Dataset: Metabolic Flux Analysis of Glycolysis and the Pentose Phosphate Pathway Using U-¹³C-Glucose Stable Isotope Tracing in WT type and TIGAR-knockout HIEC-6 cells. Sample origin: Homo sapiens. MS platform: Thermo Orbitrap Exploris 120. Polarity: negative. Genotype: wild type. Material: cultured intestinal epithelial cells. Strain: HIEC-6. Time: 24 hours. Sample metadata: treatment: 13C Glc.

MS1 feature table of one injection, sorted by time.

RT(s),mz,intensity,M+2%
398,274.872,3.4e5,-
398,692.052,3.1e5,-
398,178.884,2.8e5,-
398,133.014,2.5e5,-
398,113.016,2.1e5,-
398,254.078,1.9e5,-
398,281.037,1.1e6,-
398,380.963,5.5e5,-
398,673.078,3.6e5,-
398,197.895,2.4e5,-
398,668.566,2.2e5,-
398,232.954,2.1e5,-
399,158.939,1.6e6,-
399,482.961,1.1e6,-
399,199.851,7.3e5,-
399,78.959,7.3e5,-
399,487.978,4.4e5,23
399,544.896,3.1e5,-
399,538.881,1.9e5,-
399,402.995,2.5e5,-
399,158.939,1.6e6,-
399,539.879,6.9e5,-
400,598.902,2.2e5,-
400,561.861,2.0e5,-
400,199.851,9.1e5,-
400,118.927,3.7e5,-
400,316.779,2.9e5,-
401,111.020,2.3e5,-
401,137.892,4.1e5,-
401,192.912,8.7e5,-
401,99.926,3.9e5,-
401,276.821,3.8e5,-
402,158.939,8.9e5,-
402,191.984,5.6e5,-
402,96.970,4.6e5,-
403,117.929,1.5e6,-
403,141.017,1.0e6,-
403,132.900,6.1e5,-
404,192.911,1.1e6,-
404,292.837,3.0e5,-
404,135.895,1.2e6,-
404,118.927,4.0e5,-
404,137.892,3.8e5,-
405,117.929,1.5e6,-
405,194.900,2.0e5,-
405,131.083,2.2e5,-
405,118.927,4.0e5,-
405,99.926,3.8e5,-
405,141.017,9.4e5,-
405,158.939,9.4e5,-
405,194.911,1.9e5,-
406,96.970,3.8e5,-
406,590.064,2.2e5,19
406,135.895,9.6e5,-
406,117.929,1.7e6,-
406,192.911,1.3e6,-
406,176.895,1.2e6,-
406,585.047,5.8e5,-
407,191.984,5.8e5,-
407,118.927,4.7e5,-
407,168.989,3.8e5,-
407,78.959,3.6e5,-
407,196.904,4.0e5,-
408,156.078,2.4e5,-
408,114.934,8.1e5,-
408,191.984,4.8e5,-
409,156.078,3.5e5,-
409,231.063,2.6e5,-
409,117.929,1.8e6,-
409,369.198,7.0e5,-
409,255.107,6.6e5,-
409,177.903,4.8e5,-
409,158.939,8.6e5,-
409,289.045,3.7e5,-
409,154.947,2.8e5,-
409,284.920,2.0e5,-
410,236.953,8.4e5,-
410,176.895,1.4e6,-
410,290.043,5.3e5,-
410,96.970,4.1e5,-
411,192.911,1.5e6,-
411,118.927,4.7e5,-
411,78.959,3.4e5,-
411,177.903,4.9e5,-
411,192.911,1.5e6,-
411,114.934,9.0e5,-
412,135.895,8.4e5,-
412,194.900,2.3e5,-
413,78.959,3.1e5,-
413,176.895,1.3e6,-
413,118.927,4.7e5,-
413,168.989,3.5e5,-
413,99.926,3.4e5,-
413,158.939,8.3e5,-
414,192.911,1.4e6,-
414,168.989,3.9e5,-
415,132.900,4.7e5,-
415,96.970,3.2e5,-
415,78.959,3.1e5,-
416,238.969,1.9e5,-
416,176.895,1.1e6,-
417,117.929,1.7e6,-
417,135.895,1.1e6,-
418,99.926,3.7e5,-
418,141.017,1.1e6,-
419,176.895,9.5e5,-
419,118.927,4.2e5,-
419,276.821,2.1e5,-
419,168.989,3.8e5,-
419,78.959,3.1e5,-
419,199.851,3.0e5,-
419,211.929,2.2e5,-
420,135.895,1.0e6,-
420,218.852,3.0e5,-
420,294.831,1.6e6,8
420,217.854,1.3e6,2
420,158.939,8.7e5,-
420,214.859,5.8e5,-
420,236.971,1.1e6,-
421,137.892,3.7e5,-
421,199.851,2.9e5,-
421,191.984,5.8e5,-
421,78.959,2.8e5,-
422,132.900,5.0e5,-
422,176.895,1.3e6,-
422,158.939,9.1e5,-
423,194.900,2.4e5,-
423,192.911,1.6e6,-
424,141.017,8.4e5,-
424,115.921,3.1e5,-
424,117.929,1.9e6,-
424,78.959,2.7e5,-
424,190.986,2.4e5,-
424,100.934,7.2e5,-
425,115.921,5.9e5,-
425,154.947,3.2e5,-
425,203.057,2.0e5,-
425,177.903,4.9e5,-
425,177.895,2.6e5,-
425,172.958,2.4e5,-
425,273.969,4.5e5,-
426,192.911,1.9e6,-
426,196.904,5.0e5,-
426,168.989,4.1e5,-
426,284.920,2.7e5,-
426,386.095,2.0e5,-
426,236.953,1.3e6,-
426,100.934,1.2e6,-
426,115.921,8.5e5,-
426,196.910,5.4e5,-
426,191.984,5.1e5,-
426,118.927,5.0e5,-
426,99.926,4.9e5,-
426,313.186,3.7e5,-
426,261.039,3.5e5,-
426,407.145,2.9e5,-
426,237.953,2.3e5,-
426,166.984,2.2e5,-
426,209.155,2.1e5,-
426,384.098,5.2e5,-
426,262.037,3.1e5,-
427,322.058,7.9e5,-
427,408.142,6.3e5,-
427,321.060,3.2e5,-
427,192.911,1.8e6,-
427,100.934,1.0e6,-
427,154.947,3.4e5,-
427,314.930,3.0e5,-
427,275.966,2.8e5,-
427,146.102,5.5e5,-
428,177.903,4.9e5,-
428,227.101,4.9e5,-
428,132.900,4.4e5,-
428,238.913,3.7e5,-
428,194.912,2.9e5,-
428,176.895,1.7e6,-
428,141.017,7.4e5,-
428,99.926,4.9e5,-
428,194.900,2.4e5,-
428,266.909,2.1e5,-
429,114.934,8.5e5,-
429,304.979,5.8e5,-
429,96.970,3.1e5,-
429,154.947,2.3e5,-
429,273.883,5.3e5,-
430,298.014,2.0e5,-
430,114.934,8.4e5,-
431,117.929,1.9e6,-
431,154.947,2.5e5,-
431,135.895,1.0e6,-
431,114.934,8.4e5,-
431,196.903,7.5e5,-
431,132.900,4.6e5,-
432,274.880,2.0e5,-
432,196.904,3.7e5,-
432,194.900,2.1e5,-
432,117.929,1.8e6,-
432,99.926,3.8e5,-
433,194.901,2.6e5,-
433,135.895,1.1e6,-
433,114.934,7.4e5,-
433,99.926,3.8e5,-
434,192.911,1.5e6,-
434,177.895,2.0e5,-
435,158.939,9.0e5,-
435,114.934,8.5e5,-
435,141.017,9.1e5,-
437,132.900,4.5e5,-
437,118.927,4.1e5,-
437,132.900,5.1e5,-
438,78.959,2.4e5,-
438,176.895,1.0e6,-
438,141.017,9.9e5,-
438,168.989,4.2e5,-
438,192.911,1.2e6,-
438,158.939,9.5e5,-
438,118.927,4.5e5,-
438,114.934,6.7e5,-
438,214.859,5.0e5,-
439,99.926,3.9e5,-
439,218.852,3.5e5,-
439,137.892,4.0e5,-
439,114.934,7.7e5,-
439,199.851,2.8e5,-
440,158.939,8.2e5,-
440,135.895,1.1e6,-
440,137.892,3.5e5,-
441,191.984,5.9e5,-
441,99.926,3.3e5,-
443,117.929,1.5e6,-
443,217.854,1.2e6,-
443,141.017,9.9e5,-
443,158.939,8.4e5,-
443,118.927,3.9e5,-
443,137.892,3.5e5,-
443,192.911,9.1e5,-
444,191.984,4.9e5,-
444,99.926,3.8e5,-
444,78.959,2.4e5,-
444,214.859,5.9e5,-
444,132.900,4.8e5,-
444,238.870,2.0e5,-
445,292.837,2.1e5,-
445,117.929,1.5e6,-
445,176.895,7.4e5,-
446,78.959,1.9e5,-
446,114.934,6.8e5,-
446,135.895,1.0e6,36
447,158.939,8.5e5,-
447,294.831,1.9e6,-
448,117.929,1.4e6,-
448,132.900,5.0e5,-
448,168.989,4.4e5,-
449,118.927,3.6e5,-
449,199.851,3.1e5,-
449,240.871,2.9e5,-
450,141.017,1.0e6,-
450,114.934,6.5e5,-
450,295.831,5.4e5,-
450,340.796,2.3e5,-
450,99.926,3.3e5,-
451,132.900,5.0e5,-
451,118.927,4.3e5,-
451,135.895,9.1e5,-
452,233.867,2.0e5,-
452,158.939,8.8e5,-
452,192.911,6.6e5,-
452,99.926,3.2e5,-
452,238.836,2.4e5,-
453,191.984,5.2e5,-
453,176.895,5.8e5,-
454,276.821,2.4e5,-
454,117.929,1.5e6,-
454,135.895,9.7e5,-
454,199.851,2.8e5,-
454,137.892,3.4e5,-
454,168.989,4.0e5,-
456,114.934,6.5e5,-
456,117.929,1.4e6,-
456,176.895,6.2e5,-
456,99.926,3.3e5,-
457,192.911,6.4e5,-
457,191.984,4.9e5,-
457,190.986,2.0e5,-
458,158.939,8.3e5,-
458,99.926,2.5e5,-
458,203.087,2.6e5,-
458,78.959,2.0e5,-
459,117.929,1.4e6,-
459,137.892,3.5e5,-
459,118.927,3.4e5,-
460,117.929,1.4e6,-
460,137.892,3.2e5,-
460,199.851,2.8e5,-
461,141.017,1.1e6,-
461,99.926,3.3e5,-
462,192.911,5.7e5,-
462,168.989,4.7e5,-
463,158.939,8.6e5,-
464,137.892,3.2e5,-
464,114.934,5.8e5,-
465,114.934,5.9e5,-
466,141.017,9.9e5,-
466,118.927,3.6e5,-
466,137.892,3.2e5,-
467,114.934,6.0e5,-
467,117.929,1.4e6,-
467,116.972,3.1e5,-
467,99.926,2.8e5,-
468,168.989,4.7e5,-
468,114.934,6.0e5,-
469,199.851,2.3e5,-
469,117.929,1.3e6,-
470,135.895,1.1e6,-
470,132.900,4.2e5,-
470,168.989,4.7e5,-
471,137.892,3.1e5,-
471,141.017,1.0e6,-
472,118.927,3.4e5,-
472,191.984,4.2e5,-
472,168.989,4.5e5,-
472,114.934,6.4e5,-
473,117.929,1.3e6,-
473,176.895,4.6e5,-
473,191.984,4.1e5,-
474,114.934,5.4e5,-
474,117.929,1.3e6,-
475,168.989,4.2e5,-
475,141.017,1.1e6,-
475,118.927,3.3e5,-
476,114.934,5.5e5,-
476,199.851,2.0e5,-
476,117.929,1.2e6,-
477,114.934,5.5e5,-
477,99.926,3.1e5,-
477,114.934,5.7e5,-
478,158.939,8.4e5,-
478,168.989,4.5e5,-
478,191.984,3.8e5,-
479,132.900,3.9e5,-
479,158.939,7.9e5,-
479,137.892,3.3e5,-
480,114.934,6.4e5,-
480,191.984,4.0e5,-
480,137.892,3.3e5,-
481,158.939,8.4e5,-
481,99.926,3.0e5,-
481,135.895,9.7e5,-
481,114.934,5.5e5,-
481,118.927,3.3e5,-
482,116.973,2.7e5,-
482,158.939,7.7e5,-
482,118.927,3.2e5,-
483,191.984,4.0e5,-
483,99.926,2.8e5,-
484,114.934,5.7e5,-
484,132.900,4.2e5,-
485,99.926,2.5e5,-
486,132.900,4.5e5,-
486,118.927,3.3e5,-
486,158.939,9.1e5,-
486,176.895,4.1e5,-
486,137.892,2.8e5,-
487,117.929,1.3e6,-
487,135.895,9.7e5,-
488,92.928,2.0e5,-
488,191.984,3.7e5,-
488,211.929,2.5e5,-
488,199.851,1.9e5,-
489,137.892,3.0e5,-
489,117.929,1.2e6,-
489,114.934,5.1e5,-
490,234.976,1.9e6,-
491,117.929,1.2e6,-
492,114.934,4.8e5,-
492,176.895,3.8e5,-
492,158.939,8.1e5,-
493,118.927,3.1e5,-
493,114.934,5.3e5,-
493,168.989,4.9e5,-
493,192.911,3.9e5,-
493,191.984,3.5e5,-
493,117.929,1.2e6,-
493,158.939,7.7e5,-
495,114.934,5.1e5,-
495,191.984,3.4e5,-
495,118.927,3.1e5,-
496,118.927,2.9e5,-
497,117.929,1.2e6,-
497,137.892,3.0e5,-
497,158.939,8.2e5,-
497,99.926,2.5e5,-
498,132.900,4.2e5,-
498,114.934,5.2e5,-
498,168.989,5.0e5,-
498,191.984,3.2e5,-
498,92.928,2.0e5,-
499,118.927,2.8e5,-
500,114.934,5.3e5,-
500,99.926,2.8e5,-
